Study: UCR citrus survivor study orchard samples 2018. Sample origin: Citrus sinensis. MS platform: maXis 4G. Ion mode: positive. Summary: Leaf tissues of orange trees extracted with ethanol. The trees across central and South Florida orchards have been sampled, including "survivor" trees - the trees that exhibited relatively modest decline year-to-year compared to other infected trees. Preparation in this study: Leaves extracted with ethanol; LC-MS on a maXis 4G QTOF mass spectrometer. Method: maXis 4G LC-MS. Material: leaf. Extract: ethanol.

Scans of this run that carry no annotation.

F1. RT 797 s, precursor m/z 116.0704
115.9634(20)
116.0703(100)
116.1070(8)

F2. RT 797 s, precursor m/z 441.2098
116.0724(15)
123.0417(100)
130.0871(13)
151.0781(12)
163.0742(12)
165.0748(14)
177.0836(11)
185.0271(13)
195.1023(16)
197.0781(13)
209.0815(17)
209.1132(11)
211.0938(12)
235.1313(31)
236.9813(12)
237.0606(13)
237.1107(47)
251.1273(30)
253.1070(12)
256.1261(12)
268.1183(12)
293.1411(14)
296.1603(28)
309.1774(16)
311.1416(19)
312.1454(12)
314.1669(12)
319.1823(11)
323.1100(14)
367.1718(13)
383.2621(16)
403.1911(22)
438.2220(12)
438.4641(16)
439.2298(23)
441.2092(92)

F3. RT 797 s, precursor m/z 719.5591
79.0566(6)
83.0861(6)
93.0711(17)
123.0402(15)
124.0449(9)
127.0134(6)
134.1079(6)
139.1441(6)
145.0981(10)
179.1808(6)
197.0997(6)
221.1072(9)
261.2205(7)
265.0964(5)
270.9733(5)
279.2296(7)
281.1038(8)
300.1805(6)
313.1698(8)
329.1912(6)
335.2613(7)
338.1689(6)
354.2024(6)
387.0973(6)
387.1999(5)
402.1073(6)
402.1688(6)
579.6188(7)
595.4747(71)
596.4700(26)
597.4866(10)
691.3407(6)
717.4545(6)
717.5467(23)
717.5987(8)
719.5612(100)

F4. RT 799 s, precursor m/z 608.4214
97.0650(1)
123.0404(1)
137.0587(1)
197.0869(1)
214.0530(1)
218.1265(1)
220.0771(1)
222.1977(1)
229.0872(1)
230.0900(2)
237.1069(1)
261.1431(1)
261.1867(1)
281.0946(1)
283.0919(1)
307.1419(1)
309.1383(1)
309.1694(1)
325.2987(1)
347.2496(1)
349.1392(4)
357.1693(1)
365.1626(1)
423.2523(1)
433.2929(1)
459.2128(1)
460.2421(1)
478.3784(1)
481.3654(1)
533.2591(1)
535.2561(1)
586.5799(1)
605.2755(3)
605.3624(3)
605.4301(1)
608.4201(100)

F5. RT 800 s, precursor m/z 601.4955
81.0302(14)
109.0992(5)
125.0565(5)
132.9871(5)
133.1100(5)
137.0573(8)
143.0867(4)
165.0507(4)
176.9734(4)
181.0800(5)
195.0729(6)
203.1783(4)
209.0761(8)
223.0638(5)
223.0968(6)
228.0957(4)
236.1074(4)
243.1709(11)
244.1867(6)
253.1006(4)
271.1097(4)
279.1362(5)
280.1615(8)
281.0806(5)
305.1368(4)
323.1565(4)
325.1656(6)
345.2430(18)
388.2205(5)
394.0030(4)
399.1435(5)
463.9761(4)
598.2688(4)
599.2689(7)
599.4827(38)
601.4933(100)

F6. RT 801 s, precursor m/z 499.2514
113.0644(17)
123.0445(76)
137.0592(47)
165.0903(16)
179.0731(20)
179.1080(17)
181.0851(24)
191.0662(20)
195.1057(22)
196.0971(17)
197.0802(38)
209.0815(17)
210.9064(16)
211.0884(22)
221.0836(17)
223.1056(16)
237.1120(23)
251.1263(20)
259.1028(22)
261.0564(18)
265.1028(15)
267.1271(28)
279.0036(15)
297.1798(16)
323.1840(15)
348.1866(19)
369.2090(31)
371.2072(15)
439.2100(15)
446.7959(15)
496.2313(16)
496.3593(17)
497.2301(78)
497.2691(59)
497.2985(59)
499.2549(100)

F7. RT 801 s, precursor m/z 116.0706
115.0643(4)
115.0862(5)
115.9640(12)
116.0705(100)
116.1067(6)

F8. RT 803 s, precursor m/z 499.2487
81.0296(12)
122.0102(11)
123.0415(71)
137.0591(21)
139.0713(11)
163.0728(16)
167.0658(13)
177.0208(12)
177.0882(17)
181.0856(25)
196.0973(11)
209.0862(22)
213.0513(33)
222.9832(11)
223.0848(20)
237.0773(11)
237.1129(40)
243.0792(14)
243.1108(16)
285.0129(11)
295.1377(11)
295.1532(14)
301.1084(12)
310.1360(11)
311.1482(14)
327.9332(13)
338.3093(11)
347.1534(11)
351.1770(29)
393.2372(11)
409.2273(11)
426.2372(15)
488.7330(11)
491.8333(11)
497.1222(16)
497.2362(100)

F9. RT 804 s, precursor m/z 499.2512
83.0126(11)
123.0420(48)
131.0471(10)
138.0640(10)
158.9669(10)
161.0986(21)
163.0734(10)
164.0771(10)
179.0675(16)
193.0473(20)
193.0849(19)
195.0979(21)
197.0777(23)
198.0890(10)
209.1031(16)
219.0170(11)
239.0517(11)
239.0726(12)
239.0916(10)
251.1232(13)
253.1214(10)
255.1296(11)
256.2699(14)
259.0976(17)
291.1248(10)
293.0954(11)
295.1520(24)
315.0432(10)
337.2858(14)
355.1392(15)
407.1529(11)
424.2066(12)
453.1703(18)
497.2330(55)
497.2686(100)
499.2544(55)

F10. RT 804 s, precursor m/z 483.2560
97.0641(23)
107.9677(20)
152.0796(20)
163.0744(31)
177.0867(21)
189.0601(53)
203.9473(26)
206.1014(37)
209.1185(19)
211.1006(25)
213.0502(19)
221.0818(29)
223.0939(33)
229.0987(24)
232.7886(29)
235.1277(26)
243.1033(28)
244.0596(32)
249.1018(21)
251.0674(39)
252.0788(30)
257.0269(22)
257.1465(19)
267.1108(24)
272.0543(20)
295.1522(46)
316.1966(20)
357.1705(19)
423.2331(19)
438.3686(19)
440.3134(21)
447.4044(25)
451.8197(20)
480.2549(20)
481.1765(24)
481.2669(100)

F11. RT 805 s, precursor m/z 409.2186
79.0541(36)
93.0659(34)
123.0428(100)
123.0809(35)
145.0291(33)
145.1012(40)
149.1351(36)
152.0704(35)
163.1107(36)
165.1289(34)
177.0937(33)
180.1874(37)
185.0586(61)
186.1074(45)
209.0810(70)
213.0519(86)
221.0809(33)
225.0760(64)
237.1164(49)
237.1428(33)
243.1732(62)
247.0393(45)
259.2400(34)
267.1202(46)
278.1492(34)
291.1533(48)
293.1342(64)
321.2137(33)
325.1215(33)
326.2047(38)
349.1659(63)
352.1889(34)
369.1307(46)
407.2024(54)
407.2542(65)
407.2943(79)

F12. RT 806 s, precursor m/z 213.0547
114.0201(11)
114.9591(9)
121.0273(17)
130.1224(10)
133.9297(8)
136.0514(9)
139.9897(8)
145.0326(11)
145.0596(6)
153.0943(7)
155.0882(10)
159.0405(12)
185.0637(40)
186.0681(12)
197.1875(6)
201.0044(5)
203.7789(10)
213.0518(100)

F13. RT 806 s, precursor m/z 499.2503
101.0632(14)
116.0670(14)
123.0436(36)
125.0242(21)
138.0572(13)
151.1103(15)
161.0917(18)
177.0903(21)
181.0861(32)
193.0836(18)
193.1620(16)
195.0888(13)
195.1055(19)
209.0827(14)
215.1369(13)
223.1024(14)
236.0693(14)
238.1112(20)
253.1003(19)
255.1218(13)
258.2723(14)
259.0916(15)
260.1084(14)
265.0832(14)
273.1174(17)
295.1631(27)
301.1211(17)
312.1826(13)
323.1423(16)
325.1543(19)
329.1625(14)
496.1951(14)
496.2585(18)
497.2353(61)
497.2726(79)
499.2467(100)

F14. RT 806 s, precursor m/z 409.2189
123.0413(16)
137.0565(10)
162.0518(10)
177.0889(23)
179.0881(11)
180.0207(9)
181.1006(12)
181.1366(9)
192.1095(9)
206.1946(10)
213.1599(9)
221.1245(10)
223.1065(9)
235.1289(14)
237.1120(20)
243.0598(21)
251.1282(11)
252.0975(10)
261.1482(10)
265.1787(9)
269.1887(14)
283.1092(9)
291.1376(9)
295.1568(14)
319.1941(13)
325.2033(9)
335.1727(10)
347.1730(13)
351.2260(9)
354.1202(10)
365.2601(10)
369.1300(10)
381.1688(11)
407.2014(38)
407.2445(50)
409.2162(100)

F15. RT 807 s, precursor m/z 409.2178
123.0428(27)
130.0904(13)
147.9528(12)
153.0568(24)
166.9816(15)
178.0885(21)
181.0857(12)
197.1549(13)
209.0803(24)
213.0514(16)
221.1124(18)
223.0957(14)
235.1328(28)
241.1071(14)
243.0620(18)
251.1318(13)
255.1288(12)
265.1125(12)
278.1430(14)
293.1378(15)
309.1082(16)
311.1302(12)
313.2249(12)
324.1149(12)
332.1855(13)
333.2421(12)
347.3070(17)
349.1708(14)
351.1847(15)
351.2076(23)
372.7109(14)
407.1122(14)
407.1641(41)
407.2045(100)
407.3095(20)
409.2213(65)

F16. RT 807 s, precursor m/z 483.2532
123.0406(43)
157.1187(16)
163.0164(14)
167.0621(14)
177.0526(16)
179.0688(19)
181.0851(39)
195.1071(27)
206.0855(21)
207.0932(15)
223.0639(15)
237.1083(23)
239.1226(16)
243.1086(15)
249.0759(18)
251.0644(20)
251.1206(22)
252.0467(26)
252.0777(27)
259.0927(19)
260.1066(18)
267.1300(26)
273.2030(16)
279.1552(15)
281.0955(21)
286.0161(23)
295.1561(15)
296.1599(15)
321.2379(14)
323.1800(21)
351.1741(26)
363.2042(16)
423.1606(15)
424.2043(16)
481.2604(100)
483.2574(59)

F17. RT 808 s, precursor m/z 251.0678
80.9505(6)
82.9446(8)
90.9773(6)
91.8845(5)
105.0353(9)
113.0576(6)
115.9601(9)
123.0447(16)
166.0829(5)
171.9127(5)
177.1288(9)
181.9532(9)
182.8696(7)
193.0837(17)
194.0884(7)
195.0652(5)
243.0661(5)
249.1103(8)
251.0655(100)

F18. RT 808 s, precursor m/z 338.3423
95.0876(8)
108.0577(6)
111.0801(6)
114.0921(5)
123.0422(18)
124.0962(7)
135.1262(9)
139.1482(6)
141.0459(6)
142.1608(6)
147.0406(6)
149.1315(6)
150.0625(6)
181.0807(6)
184.1733(6)
196.0568(6)
197.1499(6)
200.0649(11)
207.1388(6)
209.2274(6)
212.1902(7)
227.2336(6)
234.2321(6)
237.1490(8)
249.1838(7)
267.1249(5)
277.1439(9)
278.1471(6)
279.0903(6)
303.3019(11)
321.1264(5)
321.3099(15)
323.7669(7)
331.9688(6)
336.2193(15)
338.3436(100)

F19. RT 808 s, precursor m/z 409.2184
85.0992(17)
90.9758(24)
123.0425(38)
123.0799(19)
140.8648(16)
165.0211(16)
169.0442(15)
177.0918(14)
180.0611(16)
181.0835(23)
193.0800(13)
205.0853(14)
209.0726(20)
213.0482(14)
215.0770(14)
218.1424(18)
221.1095(14)
223.0940(31)
224.0993(13)
237.1074(24)
243.0656(15)
251.1277(14)
256.0713(13)
258.9692(13)
271.1266(18)
279.1538(13)
325.1742(13)
333.2788(15)
335.1772(14)
347.2237(16)
349.1276(14)
353.2111(14)
357.0853(20)
367.1748(15)
407.2300(63)
409.2201(100)

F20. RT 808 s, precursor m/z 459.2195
107.0182(15)
113.0614(20)
115.9633(18)
123.0415(63)
125.0239(16)
137.0556(22)
138.0634(15)
171.2023(15)
179.0632(21)
181.0838(39)
187.0608(21)
193.0841(26)
197.0786(41)
210.0821(19)
215.0314(16)
229.0842(100)
230.0879(28)
237.0928(16)
253.0966(16)
255.1121(15)
263.1196(15)
269.1333(27)
282.1348(15)
295.1089(27)
319.1134(15)
333.1473(16)
346.0627(19)
369.1849(24)
383.1592(16)
403.3193(24)
419.1038(20)
456.2301(33)
457.2015(84)
457.2344(46)
457.3663(31)
459.2213(83)

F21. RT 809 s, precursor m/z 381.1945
108.0506(8)
111.1167(8)
115.0707(7)
149.0610(8)
151.1463(6)
167.0329(8)
169.0488(11)
181.0852(9)
187.0365(9)
195.1071(7)
196.0131(7)
197.0702(8)
209.0755(7)
227.0589(7)
235.1317(8)
243.1367(7)
245.0791(8)
257.0780(25)
263.1265(7)
269.1141(7)
271.0956(14)
281.1574(7)
284.1185(7)
295.1507(7)
298.0989(7)
309.1625(7)
311.1674(7)
313.0285(9)
313.1436(100)
314.1470(34)
321.1714(7)
323.1566(7)
335.1725(8)
379.1752(32)
379.2420(12)
379.2708(7)

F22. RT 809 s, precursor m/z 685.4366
117.9604(7)
123.0407(12)
153.0544(7)
197.0699(7)
201.8708(7)
209.1132(7)
211.0609(7)
244.1894(6)
255.1258(8)
275.1670(8)
280.1694(9)
282.1438(8)
293.1923(7)
309.1312(8)
318.7825(7)
327.1083(7)
329.1768(8)
337.1562(6)
339.1335(6)
339.2185(8)
353.1626(12)
359.1973(7)
369.1832(10)
411.1965(6)
482.3527(7)
509.2586(6)
515.4286(8)
533.3780(7)
561.1202(7)
610.3035(7)
629.5505(6)
682.6551(7)
683.3038(10)
683.3714(6)
683.5173(9)
685.4371(100)

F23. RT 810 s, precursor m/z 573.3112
80.9467(7)
81.0122(7)
81.0308(37)
85.0628(8)
89.0573(8)
107.0848(9)
125.0534(14)
149.0146(8)
164.0843(8)
181.0890(9)
195.0980(12)
219.1328(7)
235.1296(7)
243.1722(26)
244.1808(12)
262.1818(7)
279.1956(8)
293.1505(8)
295.1431(8)
309.1639(8)
325.1553(9)
329.1561(9)
330.0576(8)
345.2428(100)
346.2451(28)
349.1432(41)
350.1411(7)
351.1939(8)
381.1856(14)
409.1028(8)
432.2325(9)
443.2342(9)
570.2941(13)
571.2621(21)
571.3539(8)
571.5046(8)

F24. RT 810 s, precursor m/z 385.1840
90.9744(9)
95.0479(10)
121.0618(16)
123.0391(26)
125.0223(9)
137.0595(45)
160.1286(11)
167.0344(10)
168.9572(11)
179.0640(10)
179.1050(15)
181.0824(13)
183.0643(15)
195.0957(10)
197.0278(10)
197.0797(15)
199.0934(9)
207.1022(9)
211.0890(9)
216.1194(9)
232.0143(11)
235.1043(10)
237.1082(17)
255.1197(29)
256.1256(10)
269.0503(10)
295.1485(11)
303.0277(11)
311.1451(26)
315.1409(9)
328.1661(10)
345.2432(20)
370.1221(11)
383.1593(69)
383.2038(47)
385.1830(100)

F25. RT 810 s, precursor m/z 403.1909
80.9469(100)
81.0286(42)
82.9486(33)
109.0958(25)
117.0293(27)
123.0401(35)
123.0798(35)
137.0582(53)
155.0675(46)
169.0836(23)
171.0603(24)
181.0868(23)
185.1061(27)
188.0718(25)
197.0811(58)
205.0039(25)
228.0591(37)
230.0943(23)
231.0967(25)
232.1688(25)
259.1376(27)
263.1157(25)
270.1079(30)
276.9323(23)
293.0676(25)
334.1122(32)
335.1325(55)
336.1417(40)
337.1982(29)
343.1568(25)
345.2457(30)
348.2521(27)
361.2372(49)
400.7055(25)
401.1810(93)
401.2848(26)

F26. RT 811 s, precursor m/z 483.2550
123.0430(23)
151.1488(14)
153.0056(13)
162.9056(20)
164.0804(13)
165.0635(25)
177.0844(13)
183.0985(14)
189.0595(14)
195.0644(19)
195.1023(13)
209.0804(14)
213.0561(14)
233.1148(13)
243.0983(19)
251.0666(26)
251.1272(13)
252.0728(29)
253.1060(14)
253.1411(14)
256.1371(22)
268.1293(25)
269.0773(16)
272.0563(34)
293.1358(22)
300.9740(13)
306.1703(13)
317.2397(13)
337.1685(19)
359.1415(13)
390.0862(13)
401.2707(13)
440.3036(13)
480.2628(23)
481.2466(100)
483.2525(72)

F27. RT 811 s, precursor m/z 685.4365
84.9629(7)
135.1115(12)
137.0581(14)
139.0772(12)
152.0101(8)
159.1187(7)
161.9633(9)
165.0544(9)
184.8897(9)
195.1106(14)
223.1091(9)
231.1014(9)
251.1273(19)
253.1051(9)
263.1355(8)
281.1382(8)
288.0824(8)
303.1709(10)
323.1380(9)
327.1813(13)
331.2648(11)
341.1554(8)
346.2064(9)
350.1306(8)
383.1779(10)
389.2679(7)
394.2319(8)
441.1868(8)
441.2814(8)
462.1894(8)
515.3767(8)
667.4429(8)
682.8112(9)
683.3387(9)
683.5554(11)
685.4343(100)

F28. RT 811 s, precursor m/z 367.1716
80.0249(21)
111.0823(28)
118.9701(14)
121.0603(19)
123.0400(64)
123.0780(14)
137.0599(52)
150.9805(19)
164.0806(16)
176.1553(14)
179.0681(21)
179.1082(17)
181.0800(18)
183.0591(20)
191.1089(17)
195.0946(40)
221.1176(27)
237.0774(22)
237.1103(50)
240.2309(16)
253.1084(32)
259.0220(15)
263.1711(18)
271.8729(18)
273.1411(15)
277.0406(17)
289.1468(17)
291.1555(23)
292.1583(16)
305.0912(15)
306.1739(16)
365.1161(51)
365.1447(49)
365.1884(52)
365.2296(26)
367.1698(100)

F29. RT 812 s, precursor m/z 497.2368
123.0397(92)
137.0546(20)
138.0643(41)
161.1335(26)
163.0739(21)
177.1217(19)
179.0678(52)
179.1055(20)
193.0801(36)
197.0174(20)
208.8786(22)
209.0777(42)
218.8661(19)
235.1367(20)
236.8818(23)
251.0670(52)
253.1047(40)
255.1280(20)
265.0898(24)
274.8113(19)
295.1202(24)
309.1420(21)
309.1714(31)
318.7933(76)
321.1236(19)
354.8044(39)
363.7980(24)
370.2109(20)
381.8132(19)
408.7897(37)
426.7953(32)
489.8060(100)
494.1930(21)
494.2504(32)
495.2630(80)
497.2302(72)

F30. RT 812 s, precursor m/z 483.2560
101.0710(13)
117.9587(13)
123.0420(64)
125.0161(12)
137.0624(37)
148.9381(12)
151.0678(19)
158.9654(15)
163.1467(13)
181.0468(15)
181.0803(24)
182.1135(12)
189.0552(19)
197.0796(17)
205.0848(15)
207.0615(14)
207.1058(12)
207.1403(14)
209.0775(27)
211.0737(20)
214.1005(14)
221.1130(35)
221.1861(15)
230.9966(19)
244.0657(15)
272.0323(12)
275.1625(21)
281.2949(20)
295.1533(15)
317.0612(13)
328.1864(14)
424.2912(17)
435.1658(15)
480.2498(13)
481.2390(100)
483.2567(67)
